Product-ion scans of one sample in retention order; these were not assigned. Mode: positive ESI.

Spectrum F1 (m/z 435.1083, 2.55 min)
<mz_array>105.0087 133.0578 136.0612 137.0649 153.1091 211.0662 216.0856 287.0660 352.7209 398.1693</mz_array>
<intensity_array>9 9 100 14 9 9 27 9 10 10</intensity_array>

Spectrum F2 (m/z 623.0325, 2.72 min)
<mz_array>83.9524 110.0692 112.0530 136.0607 151.9359 434.0435 454.3700 540.0056 542.3207 623.0342</mz_array>
<intensity_array>55 47 86 75 49 47 44 53 51 100</intensity_array>

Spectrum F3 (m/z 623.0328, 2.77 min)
<mz_array>129.0983 136.0589 183.9778 189.0488 246.1266 318.1182 369.2018 478.0059 540.0079 623.0309</mz_array>
<intensity_array>55 85 60 43 57 46 56 50 100 81</intensity_array>

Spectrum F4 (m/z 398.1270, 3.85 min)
<mz_array>101.0594 189.0207 190.0228 207.0321 208.0324 225.0423 225.0760 226.0450 227.0480 324.1665</mz_array>
<intensity_array>7 84 9 100 8 64 9 8 9 7</intensity_array>

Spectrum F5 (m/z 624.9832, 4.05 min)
<mz_array>110.0713 434.2961 477.9874 540.0087 605.9487 606.9592 607.9595 608.9543 622.0288 623.0349</mz_array>
<intensity_array>11 13 12 16 16 12 34 14 100 21</intensity_array>

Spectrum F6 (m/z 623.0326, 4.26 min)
<mz_array>133.0832 153.0453 155.0709 296.8652 356.9826 419.0059 437.1900 477.9809 540.0050 623.0356</mz_array>
<intensity_array>18 24 24 18 18 18 19 19 100 57</intensity_array>

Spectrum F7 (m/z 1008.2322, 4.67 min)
<mz_array>412.2806 413.2873 430.2942 431.2963 448.3039 449.3108 450.3134 466.3153 466.4101 488.2846</mz_array>
<intensity_array>72 27 100 42 64 18 12 51 13 12</intensity_array>

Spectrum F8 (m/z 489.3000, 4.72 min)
<mz_array>119.0869 265.1934 271.0817 278.1408 291.0508 413.2643 437.2876 470.2889 471.2891 489.2992</mz_array>
<intensity_array>27 25 24 25 25 38 24 30 37 100</intensity_array>

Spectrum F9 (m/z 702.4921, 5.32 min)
<mz_array>184.0712 278.7215 288.2903 289.2892 303.2281 319.2324 337.2741 339.2813 468.9121 537.2725</mz_array>
<intensity_array>54 12 100 42 16 13 16 12 13 12</intensity_array>

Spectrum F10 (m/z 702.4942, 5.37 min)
<mz_array>184.0731 288.2893 289.2926 300.1348 303.2278 309.1939 318.8773 321.2458 353.9471 437.1865</mz_array>
<intensity_array>36 100 14 7 8 8 7 8 8 11</intensity_array>

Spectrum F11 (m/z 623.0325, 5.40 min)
<mz_array>174.9351 199.1367 247.0161 282.2773 437.1830 447.9309 535.7899 540.0050 587.9072 623.0405</mz_array>
<intensity_array>41 51 42 37 62 41 55 80 43 100</intensity_array>

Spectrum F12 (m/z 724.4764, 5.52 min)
<mz_array>122.0599 310.2666 409.1666 410.1748 437.1944 437.3313 438.1942 439.2100 476.9228 722.5012</mz_array>
<intensity_array>6 11 14 7 100 6 29 8 6 6</intensity_array>

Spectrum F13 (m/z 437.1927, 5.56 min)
<mz_array>142.9195 144.0219 207.0195 241.1216 281.1356 303.1215 319.1750 326.2131 403.2865 437.1917</mz_array>
<intensity_array>9 8 8 11 8 12 8 8 9 100</intensity_array>

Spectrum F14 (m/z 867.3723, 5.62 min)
<mz_array>313.2695 378.2711 437.1977 452.0723 453.1687 453.2321 454.1713 454.2320 455.1714 456.1697</mz_array>
<intensity_array>3 3 4 2 100 3 35 3 11 6</intensity_array>

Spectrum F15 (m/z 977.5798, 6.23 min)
<mz_array>104.1057 286.1309 313.2710 436.2818 437.2838 454.2910 456.3110 522.3661 524.2988 590.2667</mz_array>
<intensity_array>13 12 37 15 17 100 14 29 15 14</intensity_array>

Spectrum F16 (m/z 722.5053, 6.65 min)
<mz_array>127.1491 133.0839 165.0882 177.1125 184.0718 210.8646 247.2048 291.2298 309.1858 335.2603</mz_array>
<intensity_array>18 45 26 18 100 16 22 34 19 17</intensity_array>

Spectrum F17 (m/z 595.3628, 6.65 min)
<mz_array>125.1294 149.0221 161.1320 265.0638 279.1631 301.1364 317.2076 318.2111 319.2213 321.2390</mz_array>
<intensity_array>8 9 5 5 6 8 100 19 8 5</intensity_array>

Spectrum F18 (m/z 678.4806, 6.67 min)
<mz_array>131.0719 133.0861 167.1069 177.1118 184.0723 247.2083 273.2201 291.2311 292.2346 335.2579</mz_array>
<intensity_array>23 100 25 41 52 28 34 81 37 28</intensity_array>

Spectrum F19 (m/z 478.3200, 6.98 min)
<mz_array>162.9486 184.0757 193.0602 209.1906 279.2859 281.1193 337.7452 421.2469 476.2887 478.3209</mz_array>
<intensity_array>11 12 11 10 10 11 10 10 11 100</intensity_array>

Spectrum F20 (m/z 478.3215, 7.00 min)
<mz_array>109.1037 164.9275 184.0680 261.1565 270.3213 301.9700 321.2319 343.2293 386.2423 478.3228</mz_array>
<intensity_array>12 11 11 11 12 12 11 11 11 100</intensity_array>

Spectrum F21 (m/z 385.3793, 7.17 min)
<mz_array>95.0924 145.0666 157.1026 180.1824 184.0740 193.1598 235.1772 324.3249 325.3252 366.3696</mz_array>
<intensity_array>10 11 11 11 15 11 12 100 33 11</intensity_array>

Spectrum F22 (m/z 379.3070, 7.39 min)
<mz_array>107.0556 109.0993 125.0802 162.0944 211.1384 228.8065 251.0498 264.2650 325.1800 379.3098</mz_array>
<intensity_array>14 10 13 11 12 13 14 10 12 100</intensity_array>

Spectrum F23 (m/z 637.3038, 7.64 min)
<mz_array>147.0770 178.9354 184.0724 185.0033 307.2202 393.0817 433.1540 581.2404 582.2505 637.3098</mz_array>
<intensity_array>14 20 50 15 24 37 18 100 18 32</intensity_array>

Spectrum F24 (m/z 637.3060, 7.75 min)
<mz_array>184.0720 393.0848 394.0847 481.8408 495.4037 525.1752 526.1870 581.2425 582.2437 583.2597</mz_array>
<intensity_array>28 29 12 11 15 26 18 100 29 11</intensity_array>

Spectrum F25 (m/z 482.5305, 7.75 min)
<mz_array>124.9993 131.9141 134.0367 239.1814 254.2878 254.3176 459.0559 465.3471 480.5141 482.5270</mz_array>
<intensity_array>12 12 13 12 23 12 14 19 45 100</intensity_array>

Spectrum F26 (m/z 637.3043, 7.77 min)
<mz_array>337.0207 393.0875 394.0817 434.3080 518.0808 525.1808 581.2386 582.2457 583.2441 637.3088</mz_array>
<intensity_array>16 23 9 8 10 21 100 36 10 12</intensity_array>

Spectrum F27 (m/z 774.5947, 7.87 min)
<mz_array>117.0910 133.0866 141.1592 162.9509 177.1092 184.0724 185.0761 204.0823 554.2678 772.5388</mz_array>
<intensity_array>4 14 6 3 7 100 12 6 3 4</intensity_array>

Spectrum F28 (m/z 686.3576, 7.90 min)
<mz_array>115.0735 177.1120 177.1320 184.0727 369.1809 547.4657 557.2165 569.3890 613.2648 669.3276</mz_array>
<intensity_array>20 20 18 80 43 21 20 21 50 100</intensity_array>

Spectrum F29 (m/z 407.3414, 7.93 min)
<mz_array>123.9247 124.9995 125.0080 125.0581 140.0704 184.0739 264.2661 264.3073 390.3979 407.3420</mz_array>
<intensity_array>11 13 10 11 13 21 14 11 9 100</intensity_array>

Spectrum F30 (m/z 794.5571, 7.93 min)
<mz_array>146.9785 162.9554 184.0723 185.0762 186.0746 495.4069 619.4110 635.5280 654.5591 737.4582</mz_array>
<intensity_array>12 9 100 19 10 12 9 10 13 11</intensity_array>

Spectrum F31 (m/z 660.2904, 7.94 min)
<mz_array>117.0781 144.0698 264.2640 289.1515 335.2183 502.4879 503.5027 521.4951 523.4794 660.2923</mz_array>
<intensity_array>31 27 44 29 36 31 29 29 30 100</intensity_array>

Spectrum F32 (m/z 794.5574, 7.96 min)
<mz_array>184.0716 185.0766 186.0785 495.3986 496.4097 617.5151 651.5200 654.5376 737.4623 792.6107</mz_array>
<intensity_array>100 27 19 11 9 12 12 15 15 10</intensity_array>

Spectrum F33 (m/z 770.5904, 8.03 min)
<mz_array>162.9586 164.0080 184.0719 269.2291 372.2890 563.5354 626.5054 627.5423 628.5386 711.5370</mz_array>
<intensity_array>6 10 100 6 8 6 6 11 6 6</intensity_array>

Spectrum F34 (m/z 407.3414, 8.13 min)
<mz_array>110.1022 125.0024 182.0797 184.0702 196.0987 264.2692 265.2687 334.3300 387.3199 407.3408</mz_array>
<intensity_array>3 3 5 21 6 5 4 4 4 100</intensity_array>

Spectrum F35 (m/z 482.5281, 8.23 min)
<mz_array>125.0691 199.0531 226.2500 254.2813 258.2802 284.2925 464.5129 465.5145 480.5122 482.5284</mz_array>
<intensity_array>8 26 9 8 9 9 13 14 33 100</intensity_array>

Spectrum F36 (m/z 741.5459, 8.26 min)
<mz_array>146.9791 184.0731 185.0716 381.2847 512.2233 599.5092 602.5148 603.5300 604.5332 683.4878</mz_array>
<intensity_array>14 100 14 11 11 11 13 71 11 11</intensity_array>

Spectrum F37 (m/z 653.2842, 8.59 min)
<mz_array>264.3049 329.0955 352.9950 385.1601 409.0615 541.1613 542.1661 597.2243 598.2229 653.2819</mz_array>
<intensity_array>19 46 18 24 47 52 30 100 58 78</intensity_array>

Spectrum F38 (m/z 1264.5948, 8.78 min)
<mz_array>292.1096 341.1618 622.3130 623.3135 643.2897 644.2908 644.4509 645.3022 661.4547 788.6262</mz_array>
<intensity_array>7 6 24 12 100 39 6 10 6 7</intensity_array>

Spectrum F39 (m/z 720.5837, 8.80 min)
<mz_array>104.1083 184.0719 185.0762 186.0736 413.2648 494.5506 577.5191 578.5233 683.2302 684.2415</mz_array>
<intensity_array>3 100 10 7 4 3 7 5 12 3</intensity_array>

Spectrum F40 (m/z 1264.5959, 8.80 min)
<mz_array>621.3129 622.3198 641.4102 642.6869 643.2911 644.2968 645.3002 758.5676 759.5584 786.5822</mz_array>
<intensity_array>16 23 11 12 100 43 18 10 11 11</intensity_array>

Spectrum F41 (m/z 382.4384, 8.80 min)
<mz_array>91.0538 95.0884 105.0719 107.0844 158.1903 184.0752 212.9012 243.2842 380.6791 382.4392</mz_array>
<intensity_array>9 9 9 9 10 9 10 9 11 100</intensity_array>

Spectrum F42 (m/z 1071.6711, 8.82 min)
<mz_array>184.0662 185.0789 447.3498 451.3737 452.3763 454.4999 455.5018 621.2972 643.2881 644.2969</mz_array>
<intensity_array>25 20 32 100 64 35 33 24 56 33</intensity_array>

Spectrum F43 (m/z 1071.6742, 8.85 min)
<mz_array>184.0701 448.3470 449.3212 451.3737 452.3819 454.4995 495.5720 643.2939 644.2958 782.5137</mz_array>
<intensity_array>22 16 33 100 34 72 14 95 37 16</intensity_array>

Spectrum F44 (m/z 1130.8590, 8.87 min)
<mz_array>184.0688 508.5819 509.3796 509.5833 510.5602 511.5631 511.6761 725.5491 755.6740 756.5595</mz_array>
<intensity_array>19 19 21 26 100 33 15 15 17 14</intensity_array>

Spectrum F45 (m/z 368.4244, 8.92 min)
<mz_array>90.0194 95.0886 107.0874 111.0956 138.1318 166.0541 184.0743 230.1411 352.3514 368.4259</mz_array>
<intensity_array>10 10 10 11 11 12 17 10 10 100</intensity_array>

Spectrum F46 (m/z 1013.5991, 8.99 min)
<mz_array>279.1604 391.2776 392.2872 393.2943 394.2969 394.3376 538.5856 621.3104 622.3113 643.2892</mz_array>
<intensity_array>12 29 15 100 44 9 12 10 11 34</intensity_array>

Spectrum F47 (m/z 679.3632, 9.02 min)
<mz_array>215.1414 271.2068 279.1132 335.1775 453.1215 509.1845 565.2486 621.3088 643.2960 676.5128</mz_array>
<intensity_array>29 25 50 32 28 100 78 47 36 32</intensity_array>

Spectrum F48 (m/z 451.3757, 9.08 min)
<mz_array>202.2125 208.0910 226.2514 230.2479 254.2823 258.2801 263.2326 310.3590 449.3542 449.6577</mz_array>
<intensity_array>45 28 67 38 100 48 28 32 31 29</intensity_array>

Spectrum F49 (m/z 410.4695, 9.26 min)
<mz_array>95.0844 102.0638 124.9972 139.0745 184.0723 242.2843 264.2579 265.3194 354.3765 410.4710</mz_array>
<intensity_array>10 13 14 11 31 14 10 11 13 100</intensity_array>

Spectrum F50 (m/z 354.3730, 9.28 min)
<mz_array>82.8669 116.1038 119.0806 124.9976 148.0845 184.0737 264.2699 284.2924 285.2938 354.3713</mz_array>
<intensity_array>11 12 12 20 11 45 23 56 16 100</intensity_array>

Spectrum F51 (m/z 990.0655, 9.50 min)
<mz_array>130.0959 252.1723 262.2170 454.5109 494.5690 495.5681 508.8691 510.5592 511.5637 512.5710</mz_array>
<intensity_array>14 10 10 14 20 21 10 100 26 15</intensity_array>

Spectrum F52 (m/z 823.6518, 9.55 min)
<mz_array>184.0727 185.0769 186.0767 440.4114 449.3860 454.4979 510.5612 522.6207 762.6027 823.6489</mz_array>
<intensity_array>100 26 11 9 9 19 9 10 12 22</intensity_array>

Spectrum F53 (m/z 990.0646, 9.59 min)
<mz_array>132.0992 369.3513 494.5613 495.5576 508.5732 510.5649 511.5638 512.5839 519.3608 782.5494</mz_array>
<intensity_array>43 16 20 25 24 100 80 14 22 15</intensity_array>

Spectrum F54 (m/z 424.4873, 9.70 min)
<mz_array>166.1207 200.2352 226.2479 227.2562 269.3177 284.3250 286.3137 361.2850 408.4526 424.4860</mz_array>
<intensity_array>11 11 11 14 17 12 11 13 15 100</intensity_array>

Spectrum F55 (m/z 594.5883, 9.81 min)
<mz_array>252.2714 253.2669 261.0768 264.2701 265.2699 268.2982 282.2778 283.2792 427.5013 492.5525</mz_array>
<intensity_array>11 15 12 100 27 12 17 13 11 11</intensity_array>

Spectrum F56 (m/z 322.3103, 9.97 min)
<mz_array>97.0545 98.0578 110.0644 124.0755 161.0186 208.8893 274.2532 275.7201 278.2211 322.3094</mz_array>
<intensity_array>6 7 11 7 6 8 6 6 6 100</intensity_array>

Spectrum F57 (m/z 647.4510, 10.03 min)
<mz_array>181.0485 248.2464 252.2679 254.0744 264.2682 265.2011 265.2738 282.2842 645.6313 647.4548</mz_array>
<intensity_array>14 14 21 13 96 15 15 48 15 100</intensity_array>

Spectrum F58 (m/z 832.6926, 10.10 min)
<mz_array>184.0714 185.0775 295.1151 438.4991 454.4957 494.5637 495.5731 510.5604 538.5951 830.5669</mz_array>
<intensity_array>100 13 6 10 10 5 6 6 6 9</intensity_array>

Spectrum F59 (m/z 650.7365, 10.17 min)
<mz_array>107.0998 252.3050 264.1605 264.3059 265.3066 282.3166 284.3327 292.3386 632.7220 648.5581</mz_array>
<intensity_array>6 16 11 100 16 31 7 16 8 10</intensity_array>

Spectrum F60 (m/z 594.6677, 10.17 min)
<mz_array>252.3034 254.3179 264.3047 265.3111 282.3210 282.3544 283.3203 292.3400 312.3723 327.3887</mz_array>
<intensity_array>13 18 100 16 26 14 14 10 8 8</intensity_array>

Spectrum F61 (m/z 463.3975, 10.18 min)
<mz_array>144.1262 214.2189 239.1115 251.1157 252.1193 294.1873 350.2463 351.2563 461.4229 463.3974</mz_array>
<intensity_array>12 13 12 100 26 13 36 30 13 32</intensity_array>

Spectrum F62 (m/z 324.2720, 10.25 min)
<mz_array>99.0127 100.0203 132.1770 153.0900 158.0750 205.1057 217.1342 239.0896 281.1367 324.2709</mz_array>
<intensity_array>5 6 5 5 7 5 6 5 5 100</intensity_array>

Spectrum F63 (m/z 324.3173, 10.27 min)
<mz_array>48.9512 108.1049 112.0366 116.1203 117.0885 159.1423 187.0992 199.1288 286.3468 324.3148</mz_array>
<intensity_array>15 15 14 19 15 15 15 14 14 100</intensity_array>

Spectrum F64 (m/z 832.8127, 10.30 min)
<mz_array>184.0987 185.1013 222.1974 327.0437 329.3522 531.5131 540.4925 653.7188 690.7783 744.8810</mz_array>
<intensity_array>100 11 6 6 6 5 7 10 6 6</intensity_array>

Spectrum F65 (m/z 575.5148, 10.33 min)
<mz_array>123.1171 124.1034 463.3706 464.3681 531.4940 556.5966 573.5363 573.6171 573.6699 575.5150</mz_array>
<intensity_array>9 11 35 15 10 11 11 10 18 100</intensity_array>

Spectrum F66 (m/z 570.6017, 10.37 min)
<mz_array>109.0861 123.1241 181.0889 271.2877 300.3478 463.4642 511.6854 512.7242 522.6916 568.6548</mz_array>
<intensity_array>21 12 100 11 14 12 11 11 13 12</intensity_array>

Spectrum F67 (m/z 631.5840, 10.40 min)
<mz_array>183.1649 239.2766 264.3072 282.3211 313.3151 319.2690 339.3358 470.4430 576.5861 631.5878</mz_array>
<intensity_array>15 19 29 19 24 26 14 14 23 100</intensity_array>

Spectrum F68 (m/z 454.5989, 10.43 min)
<mz_array>94.0965 107.1104 126.1511 163.1830 166.2037 184.1293 185.1315 355.4263 413.4371 452.6814</mz_array>
<intensity_array>61 76 62 58 58 53 53 54 61 100</intensity_array>

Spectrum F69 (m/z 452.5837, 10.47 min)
<mz_array>101.9342 124.1087 154.1466 179.2063 198.2528 226.2852 240.3055 254.3190 419.4655 437.4870</mz_array>
<intensity_array>38 41 35 36 57 60 37 100 37 40</intensity_array>

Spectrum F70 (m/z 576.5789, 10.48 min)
<mz_array>166.1215 231.0677 256.2964 320.2775 520.6478 530.5334 573.5261 574.4437 574.5934 576.5807</mz_array>
<intensity_array>19 13 16 13 35 14 15 13 13 100</intensity_array>

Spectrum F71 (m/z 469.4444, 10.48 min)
<mz_array>112.0923 144.1599 240.3003 241.3050 254.3202 258.3105 277.2669 287.2168 467.4941 469.4507</mz_array>
<intensity_array>46 47 68 46 94 72 47 100 47 76</intensity_array>

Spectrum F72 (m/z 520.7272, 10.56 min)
<mz_array>105.1057 228.1261 479.5544 481.5837 482.6591 506.7073 509.4128 518.6092 518.7064 520.7278</mz_array>
<intensity_array>18 16 17 18 23 32 17 14 19 100</intensity_array>

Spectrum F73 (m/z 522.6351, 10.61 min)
<mz_array>239.2858 250.2873 254.3174 264.3070 270.3221 296.3697 340.4052 520.6072 520.6625 522.6335</mz_array>
<intensity_array>4 22 10 9 5 4 4 5 10 100</intensity_array>

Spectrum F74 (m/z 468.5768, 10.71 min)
<mz_array>124.1012 210.2529 226.2831 230.2762 233.2620 254.3215 255.3168 258.3088 296.3684 466.4617</mz_array>
<intensity_array>68 100 57 60 50 59 53 58 71 66</intensity_array>

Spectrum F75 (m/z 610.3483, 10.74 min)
<mz_array>149.0844 239.1587 240.1612 267.0682 299.1410 355.1638 356.1657 357.1598 415.1508 520.7199</mz_array>
<intensity_array>42 52 44 49 78 100 67 67 43 78</intensity_array>

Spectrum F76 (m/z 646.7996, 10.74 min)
<mz_array>123.1296 124.1184 125.1066 262.3204 282.3552 314.3537 628.7722 632.8081 644.7863 646.8034</mz_array>
<intensity_array>24 72 24 25 94 24 27 47 31 100</intensity_array>

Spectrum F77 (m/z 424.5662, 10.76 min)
<mz_array>135.0352 135.1323 144.1143 150.0721 151.1040 151.1896 228.1487 228.2907 294.8167 377.3511</mz_array>
<intensity_array>67 55 62 56 76 71 62 95 100 63</intensity_array>

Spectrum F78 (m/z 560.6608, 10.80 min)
<mz_array>149.1686 166.1805 262.2274 282.3506 516.6551 522.7238 557.6045 557.6516 557.7281 560.6584</mz_array>
<intensity_array>6 6 6 6 9 15 6 11 6 100</intensity_array>

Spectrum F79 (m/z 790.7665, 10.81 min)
<mz_array>184.1250 185.1259 297.1867 509.7312 510.7044 510.7607 511.7055 786.8138 788.0021 790.7747</mz_array>
<intensity_array>100 10 7 7 12 6 12 5 12 6</intensity_array>

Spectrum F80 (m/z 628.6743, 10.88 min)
<mz_array>124.1229 134.1107 231.2082 339.4217 405.3810 560.6664 561.6658 561.7527 562.6709 626.8361</mz_array>
<intensity_array>13 16 12 13 12 100 49 12 14 15</intensity_array>

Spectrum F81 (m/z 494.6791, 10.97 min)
<mz_array>177.2176 225.0186 319.3327 336.8836 441.3671 450.7009 489.6507 491.4341 492.7395 494.6779</mz_array>
<intensity_array>4 3 3 3 3 3 3 3 3 100</intensity_array>

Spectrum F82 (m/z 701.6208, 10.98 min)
<mz_array>124.1262 166.1465 167.1385 184.1281 335.3491 355.3873 563.6738 608.5780 685.6432 701.6238</mz_array>
<intensity_array>11 16 10 100 11 11 10 11 43 52</intensity_array>

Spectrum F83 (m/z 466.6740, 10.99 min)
<mz_array>97.1014 166.1555 213.2475 244.1776 271.6980 276.7913 331.2766 331.3960 464.6597 466.6765</mz_array>
<intensity_array>5 7 4 4 6 5 5 4 14 100</intensity_array>

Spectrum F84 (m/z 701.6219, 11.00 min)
<mz_array>104.1379 124.1262 148.1510 156.0330 161.0654 184.1278 236.1304 685.6371 698.8052 701.6230</mz_array>
<intensity_array>18 10 10 14 10 100 9 13 9 45</intensity_array>

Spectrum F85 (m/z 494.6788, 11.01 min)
<mz_array>304.7937 398.6796 428.4770 464.5528 475.2103 478.6723 479.6826 492.6870 492.7176 494.6795</mz_array>
<intensity_array>6 6 5 5 9 10 5 10 11 100</intensity_array>

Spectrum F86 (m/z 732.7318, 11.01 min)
<mz_array>184.1272 551.4989 607.5746 608.5789 664.6552 686.6413 687.6498 688.6535 688.7645 689.6550</mz_array>
<intensity_array>100 12 23 13 13 18 51 29 16 22</intensity_array>

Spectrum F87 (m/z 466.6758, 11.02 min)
<mz_array>97.1327 123.1513 165.2061 231.2767 253.2069 375.4290 419.3245 450.6504 464.6564 466.6771</mz_array>
<intensity_array>8 8 6 9 7 8 6 16 7 100</intensity_array>

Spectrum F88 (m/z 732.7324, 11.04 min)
<mz_array>133.1235 184.1276 209.1906 510.7364 607.5727 663.6462 664.6601 687.6484 688.6511 689.6433</mz_array>
<intensity_array>16 100 17 17 57 28 18 55 65 21</intensity_array>

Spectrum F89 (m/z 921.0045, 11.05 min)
<mz_array>254.2157 255.2372 257.2156 257.2380 258.2429 258.3186 261.2109 607.5781 663.6549 664.6567</mz_array>
<intensity_array>17 15 27 26 17 14 24 32 100 28</intensity_array>

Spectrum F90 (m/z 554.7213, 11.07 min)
<mz_array>283.3551 311.3839 464.6589 492.7070 493.7014 510.7173 535.7182 552.7761 552.8125 554.7191</mz_array>
<intensity_array>38 100 24 21 19 20 33 52 24 95</intensity_array>

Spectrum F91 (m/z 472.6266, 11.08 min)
<mz_array>132.1405 137.1672 191.1471 207.1443 295.2941 361.3390 439.2783 469.6763 470.4277 470.5215</mz_array>
<intensity_array>34 34 34 45 36 30 36 36 34 100</intensity_array>

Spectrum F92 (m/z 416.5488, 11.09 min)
<mz_array>109.1318 114.1223 151.1658 217.2186 254.2375 263.1975 280.2068 326.2171 371.3607 372.4317</mz_array>
<intensity_array>98 80 100 82 83 82 78 85 82 93</intensity_array>

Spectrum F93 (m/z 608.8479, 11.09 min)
<mz_array>283.3321 355.1808 493.6989 520.7357 521.7360 522.7509 554.7446 605.7567 606.8293 606.8719</mz_array>
<intensity_array>37 37 44 47 42 43 45 58 63 100</intensity_array>

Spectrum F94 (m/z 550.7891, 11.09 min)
<mz_array>492.6962 493.7009 511.7189 532.6963 533.6986 534.7159 536.7236 548.7363 548.7676 550.7885</mz_array>
<intensity_array>49 50 20 22 23 18 18 20 23 100</intensity_array>

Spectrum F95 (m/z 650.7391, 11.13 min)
<mz_array>252.3016 264.1459 264.3070 265.3073 282.3210 283.3160 284.3407 292.3452 647.7206 650.7413</mz_array>
<intensity_array>10 10 100 27 28 12 16 11 19 11</intensity_array>

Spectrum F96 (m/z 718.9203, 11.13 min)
<mz_array>133.1074 177.1529 510.7089 575.5879 576.5914 577.6039 578.6021 663.5504 716.9086 718.9214</mz_array>
<intensity_array>16 18 14 65 25 60 30 14 22 100</intensity_array>

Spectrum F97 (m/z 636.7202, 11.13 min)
<mz_array>250.2897 252.3036 264.3064 265.3111 266.3182 269.2987 282.3174 286.3562 602.6738 634.8131</mz_array>
<intensity_array>20 17 100 29 14 13 40 14 13 18</intensity_array>

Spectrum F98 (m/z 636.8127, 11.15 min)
<mz_array>97.1285 195.0971 268.1317 495.5787 583.8155 588.7835 633.8074 634.7262 634.7674 634.9181</mz_array>
<intensity_array>63 67 61 76 62 98 79 86 100 81</intensity_array>

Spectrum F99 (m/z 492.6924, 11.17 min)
<mz_array>66.8897 109.1335 124.1227 182.2370 209.2116 385.0625 478.6826 490.2133 490.6766 492.6958</mz_array>
<intensity_array>19 19 19 21 19 19 27 24 46 100</intensity_array>

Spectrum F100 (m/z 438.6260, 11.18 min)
<mz_array>132.1439 147.1582 153.1435 169.1234 240.3029 303.3551 387.4636 392.3117 435.7770 436.4247</mz_array>
<intensity_array>84 84 97 100 94 85 88 85 84 81</intensity_array>

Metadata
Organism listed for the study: Pseudomonas aeruginosa group
MS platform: maXis
Run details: setting: pH 7.5; material: sputum culture in artificial CF medium
Study: WinCF pH Experiments
